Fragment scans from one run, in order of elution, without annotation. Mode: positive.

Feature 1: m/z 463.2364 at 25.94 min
343.195=1.000
361.205=0.130
344.198=0.101
343.160=0.081
369.217=0.034
185.115=0.033

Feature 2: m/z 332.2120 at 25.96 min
332.212=1.000
270.270=0.660
304.865=0.394
98.985=0.327
260.875=0.308
269.267=0.195
303.867=0.134
286.854=0.121
259.878=0.101
268.263=0.070
271.272=0.068
242.863=0.051
258.877=0.041
285.856=0.035

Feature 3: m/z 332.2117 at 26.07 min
332.212=1.000
270.270=0.675
304.864=0.435
98.985=0.349
260.875=0.340
269.267=0.200
303.867=0.133
286.854=0.132
259.878=0.101
268.263=0.078
271.272=0.059
242.863=0.048
258.877=0.042
285.857=0.039

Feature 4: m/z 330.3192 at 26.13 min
268.263=1.000
269.267=0.807
98.985=0.180
302.867=0.101
258.877=0.078
270.270=0.039
330.318=0.028
284.855=0.024

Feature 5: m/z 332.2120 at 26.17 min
332.212=1.000
270.270=0.660
304.865=0.401
98.985=0.352
260.875=0.351
269.266=0.181
286.854=0.122
303.867=0.120
259.878=0.101
268.263=0.070
271.273=0.066
242.864=0.057
285.856=0.040
258.877=0.034

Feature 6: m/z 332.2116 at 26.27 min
332.212=1.000
270.270=0.684
304.865=0.432
260.875=0.383
98.985=0.329
269.267=0.189
303.867=0.154
286.854=0.137
259.877=0.132
268.263=0.088
271.272=0.067
242.864=0.050
285.856=0.044
258.878=0.043

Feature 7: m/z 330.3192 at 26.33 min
268.263=1.000
269.267=0.646
98.985=0.135
302.867=0.076
258.877=0.059
270.270=0.028
330.318=0.023
284.856=0.021

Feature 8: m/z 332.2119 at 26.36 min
332.212=1.000
270.270=0.668
304.864=0.405
260.875=0.347
98.985=0.318
269.267=0.186
303.867=0.133
286.854=0.127
259.878=0.124
268.263=0.073
271.273=0.063
258.877=0.047
242.864=0.046
285.857=0.044

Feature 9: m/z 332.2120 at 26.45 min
332.212=1.000
270.270=0.632
304.865=0.427
260.875=0.352
98.985=0.324
269.267=0.182
303.868=0.146
286.854=0.117
259.878=0.106
271.273=0.068
268.264=0.065
242.864=0.053
258.877=0.037
285.857=0.036

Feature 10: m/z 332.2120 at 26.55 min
332.212=1.000
270.270=0.699
304.865=0.420
260.875=0.371
98.985=0.358
269.267=0.192
303.868=0.134
286.854=0.115
259.878=0.112
268.263=0.083
271.272=0.055
242.864=0.048
285.856=0.041
258.877=0.037

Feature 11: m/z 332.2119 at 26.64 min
332.212=1.000
270.270=0.685
304.864=0.441
260.875=0.387
98.985=0.362
269.267=0.193
303.868=0.159
286.854=0.148
259.878=0.124
268.263=0.087
271.273=0.063
242.864=0.061
285.856=0.052
258.878=0.049

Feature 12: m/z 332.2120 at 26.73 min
332.212=1.000
270.270=0.690
304.865=0.444
260.875=0.391
98.985=0.311
269.267=0.204
303.867=0.164
259.877=0.131
286.854=0.119
268.263=0.077
271.273=0.066
242.863=0.058
319.212=0.040
285.856=0.038

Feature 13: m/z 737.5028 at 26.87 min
737.503=1.000
67.195=0.128
67.199=0.037
67.202=0.036
592.977=0.029
67.205=0.029
67.466=0.023
59.566=0.022
63.836=0.019

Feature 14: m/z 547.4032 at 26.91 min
311.189=1.000
184.073=0.650
329.200=0.256
293.178=0.223
312.193=0.079
89.060=0.060
104.107=0.035
86.097=0.021

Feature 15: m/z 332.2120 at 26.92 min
332.212=1.000
270.270=0.683
304.865=0.413
98.985=0.383
260.875=0.354
269.267=0.203
303.867=0.153
286.854=0.120
259.877=0.108
268.263=0.072
271.272=0.057
242.863=0.054
285.855=0.049
319.212=0.043

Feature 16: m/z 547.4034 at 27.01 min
311.189=1.000
329.200=0.245
293.178=0.219
184.073=0.198
312.193=0.068

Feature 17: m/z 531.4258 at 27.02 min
313.222=1.000
295.212=0.549
331.233=0.357
314.225=0.121
317.147=0.111
277.197=0.069
296.214=0.054
489.082=0.053
315.131=0.039
345.144=0.038
341.146=0.037
473.268=0.021
332.236=0.021
335.155=0.021

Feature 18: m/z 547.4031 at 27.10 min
311.189=1.000
184.073=0.413
293.178=0.245
329.200=0.221
312.193=0.072
86.097=0.023

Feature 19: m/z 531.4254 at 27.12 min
313.222=1.000
295.212=0.544
331.233=0.319
317.146=0.099
314.225=0.096
277.197=0.088
296.214=0.049
489.081=0.044
332.234=0.043
343.143=0.040
341.145=0.032

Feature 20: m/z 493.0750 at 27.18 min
317.147=1.000
413.323=0.621
321.141=0.458
319.145=0.427
335.156=0.396
315.129=0.309
493.076=0.239
320.145=0.170
337.153=0.167
318.154=0.155
339.153=0.141
217.195=0.136
235.207=0.130
413.225=0.100

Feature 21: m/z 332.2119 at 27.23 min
332.213=1.000
270.270=0.667
304.865=0.346
98.985=0.297
260.875=0.289
269.267=0.196
303.868=0.130
286.855=0.087
259.878=0.085
268.263=0.066
271.273=0.061
242.864=0.049
285.857=0.038
258.877=0.038

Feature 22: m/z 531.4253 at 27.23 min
313.222=1.000
295.212=0.609
331.233=0.367
317.146=0.198
314.223=0.143
296.214=0.095
277.201=0.089
335.156=0.071
315.130=0.067
489.082=0.063
362.784=0.033
345.143=0.032
341.143=0.029
104.107=0.026

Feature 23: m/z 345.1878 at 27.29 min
345.188=1.000
284.258=0.847
266.248=0.079
283.246=0.079
277.216=0.066
255.157=0.055
287.146=0.053
285.262=0.046
81.070=0.044
133.101=0.042
105.070=0.042
273.167=0.041
93.070=0.041
95.086=0.038

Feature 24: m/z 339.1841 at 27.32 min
311.189=1.000
329.200=0.268
293.178=0.218
312.192=0.085
319.125=0.050
321.142=0.045
269.083=0.035
97.102=0.031
251.073=0.031
306.128=0.026
95.086=0.026
83.086=0.025
57.071=0.024
55.935=0.023

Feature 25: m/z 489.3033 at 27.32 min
489.300=1.000
317.146=0.242
335.156=0.078
315.130=0.076
409.228=0.074
319.143=0.065
318.150=0.045
337.150=0.034
235.205=0.028
321.139=0.015
336.804=0.013
336.159=0.012
83.086=0.011
97.101=0.011

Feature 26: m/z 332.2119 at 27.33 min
332.212=1.000
270.270=0.693
304.864=0.380
98.985=0.357
260.875=0.342
269.267=0.208
303.868=0.124
286.854=0.118
259.877=0.106
268.263=0.089
271.273=0.066
242.864=0.049
258.877=0.038
176.989=0.037

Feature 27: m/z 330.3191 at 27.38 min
268.263=1.000
269.267=0.655
98.985=0.141
302.867=0.073
258.877=0.068
270.270=0.027
330.318=0.023
284.856=0.020

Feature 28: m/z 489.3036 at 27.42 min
489.300=1.000
317.146=0.219
409.230=0.082
319.144=0.062
315.129=0.060
335.156=0.059
318.147=0.033
336.801=0.023
362.779=0.014
337.150=0.014
333.139=0.013
69.070=0.013
235.205=0.010
336.155=0.010

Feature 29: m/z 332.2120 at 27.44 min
332.212=1.000
270.270=0.659
304.865=0.334
98.985=0.317
260.875=0.309
269.267=0.187
286.854=0.118
303.868=0.112
259.877=0.100
268.264=0.086
271.273=0.052
242.864=0.039
258.878=0.037
285.857=0.036

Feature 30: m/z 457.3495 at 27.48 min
457.349=1.000
85.029=0.480
86.032=0.178
129.053=0.092
60.082=0.088
87.033=0.063
59.050=0.051
90.977=0.048
333.153=0.037
215.007=0.029
429.109=0.023
317.147=0.021
71.086=0.015
351.163=0.015

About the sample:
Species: Vulcanidas insolatus
Mass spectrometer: Q Exactive
Study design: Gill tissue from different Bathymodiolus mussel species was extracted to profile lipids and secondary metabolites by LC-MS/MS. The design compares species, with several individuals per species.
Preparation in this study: Gill tissue extracted for lipids and secondary metabolites; LC-MS/MS on a Q Exactive.
Run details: material: gill tissue
Study: Bathymodiolus comp
Keywords: metabolomics
